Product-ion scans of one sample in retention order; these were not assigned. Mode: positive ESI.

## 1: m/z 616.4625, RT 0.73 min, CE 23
tall (40-100%): 75.0515, 88.9783, 172.9538, 193.0351, 203.8010, 368.2231

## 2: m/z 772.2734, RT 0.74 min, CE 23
tall (40-100%): 80.9480, 202.0894, 221.0842, 228.9601, 228.9722, 265.1458, 369.1230, 395.1622, 465.0109, 479.2495

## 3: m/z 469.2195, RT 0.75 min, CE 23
tall (40-100%): 228.9695, 469.2209
medium (10-40%): 53.9984, 137.9300, 156.9733, 225.7856, 230.7709, 325.7102, 357.2272

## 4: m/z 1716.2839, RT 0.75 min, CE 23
tall (40-100%): 202.0893, 382.5150

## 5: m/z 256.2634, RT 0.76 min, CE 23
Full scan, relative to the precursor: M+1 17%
tall (40-100%): 256.2635
short (0-10%): 202.0780

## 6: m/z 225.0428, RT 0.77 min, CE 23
tall (40-100%): 202.0780, 225.0430
medium (10-40%): 58.9074, 65.0978, 68.0012

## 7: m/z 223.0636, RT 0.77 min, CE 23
tall (40-100%): 202.0775, 223.0637
medium (10-40%): 73.9147

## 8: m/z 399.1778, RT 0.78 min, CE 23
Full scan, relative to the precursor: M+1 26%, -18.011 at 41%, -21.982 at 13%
tall (40-100%): 399.1777
medium (10-40%): 202.0781
short (0-10%): 87.0266, 150.0081, 167.1999, 314.2562, 387.0984

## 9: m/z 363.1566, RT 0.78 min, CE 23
tall (40-100%): 202.0778, 363.1573

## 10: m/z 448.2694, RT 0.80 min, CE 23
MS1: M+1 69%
tall (40-100%): 202.0777
medium (10-40%): 60.0795, 80.9816, 130.1233, 170.0572, 195.9337, 203.0816, 371.8880, 428.9713

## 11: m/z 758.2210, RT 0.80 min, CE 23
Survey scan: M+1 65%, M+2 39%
tall (40-100%): 299.0616, 429.0884
medium (10-40%): 221.0847, 225.0435, 239.0950, 281.0508, 341.0184, 355.0709, 359.0288, 415.0371, 503.1076
short (0-10%): 149.0447, 167.0555, 295.1037

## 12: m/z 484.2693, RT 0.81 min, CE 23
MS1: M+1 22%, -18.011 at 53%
tall (40-100%): 228.9657, 484.2760
medium (10-40%): 63.0270, 76.9567, 85.9160, 99.8525, 160.9813, 230.7683, 237.7427

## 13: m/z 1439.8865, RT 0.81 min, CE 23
tall (40-100%): 162.1253, 369.8599, 434.3374, 549.9870, 649.9512, 772.2020, 834.1186, 852.6662, 985.5060, 1066.4224, 1336.0106

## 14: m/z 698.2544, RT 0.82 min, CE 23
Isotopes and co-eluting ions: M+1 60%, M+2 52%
tall (40-100%): 80.0988, 94.1219, 212.8403, 221.0846, 228.9672, 350.9753, 369.1201, 480.3769

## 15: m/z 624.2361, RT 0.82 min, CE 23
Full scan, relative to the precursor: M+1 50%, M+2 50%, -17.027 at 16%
tall (40-100%): 101.9472, 108.0468, 196.0783, 224.1237, 252.8161, 416.9363

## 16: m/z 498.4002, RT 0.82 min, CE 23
tall (40-100%): 133.8636, 140.8250, 145.1409, 284.3228, 365.0674

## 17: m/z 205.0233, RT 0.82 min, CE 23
tall (40-100%): 205.0233
medium (10-40%): 88.9784
short (0-10%): 49.9368, 139.1508

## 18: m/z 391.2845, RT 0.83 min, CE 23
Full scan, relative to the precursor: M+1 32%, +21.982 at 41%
tall (40-100%): 72.8937, 88.9783, 112.9943, 167.0817, 191.9065, 222.2692, 228.9615, 310.1255

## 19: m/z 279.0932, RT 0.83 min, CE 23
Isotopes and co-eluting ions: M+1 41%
tall (40-100%): 279.0931
short (0-10%): 156.8936, 195.1441, 228.9649, 273.7574

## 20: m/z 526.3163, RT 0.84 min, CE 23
tall (40-100%): 62.9728, 63.8478, 73.1198, 113.7577, 132.4575, 137.2731, 139.5471, 147.5890, 183.5083, 184.2907

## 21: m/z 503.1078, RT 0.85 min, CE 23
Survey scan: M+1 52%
tall (40-100%): 299.0616, 415.0379
medium (10-40%): 149.0449, 163.1635, 270.2481, 281.0513, 311.7242, 470.6539

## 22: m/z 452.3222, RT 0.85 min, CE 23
tall (40-100%): 110.8531, 316.3740, 345.0151, 361.7999

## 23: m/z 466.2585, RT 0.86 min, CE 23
tall (40-100%): 51.0472, 53.6461, 60.5121, 71.1109, 95.2774, 130.4030, 253.2642

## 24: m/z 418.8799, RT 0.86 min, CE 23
tall (40-100%): 58.0428, 59.0292, 270.0061, 316.1011, 377.3588

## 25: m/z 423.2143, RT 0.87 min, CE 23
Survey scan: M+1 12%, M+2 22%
tall (40-100%): 423.2140
short (0-10%): 50.4844, 56.3097, 57.2716, 62.6954, 79.4207, 91.6279, 112.9532, 131.9323, 281.4634

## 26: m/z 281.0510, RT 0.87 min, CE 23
tall (40-100%): 202.0894, 281.0512
medium (10-40%): 50.9229, 138.0612, 228.9646, 271.0992

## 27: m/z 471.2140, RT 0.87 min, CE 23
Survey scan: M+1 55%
tall (40-100%): 471.2133
medium (10-40%): 100.9671, 192.1224, 291.0156, 330.0867, 384.4279

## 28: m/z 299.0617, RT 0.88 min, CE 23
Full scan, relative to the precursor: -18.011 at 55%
tall (40-100%): 225.1284, 228.9670
medium (10-40%): 83.1137

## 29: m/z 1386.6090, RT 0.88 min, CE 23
tall (40-100%): 202.0894, 368.8754, 622.7360, 642.0878, 1163.9900

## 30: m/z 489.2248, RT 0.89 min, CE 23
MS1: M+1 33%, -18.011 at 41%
tall (40-100%): 489.2256
short (0-10%): 72.0593, 73.9555, 90.0788, 186.0194, 202.0896, 354.3382, 419.8206, 456.8244, 469.2310

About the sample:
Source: Homo sapiens
Instrument: Thermo Orbitrap Exploris 240
Sample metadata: time: 72 hours post infection; treatment: mock infection; material: cultured fibroblast cells; strain: HFF-hTERT fibroblasts; sample source: Primary human fibroblast cells (HFF)
Study: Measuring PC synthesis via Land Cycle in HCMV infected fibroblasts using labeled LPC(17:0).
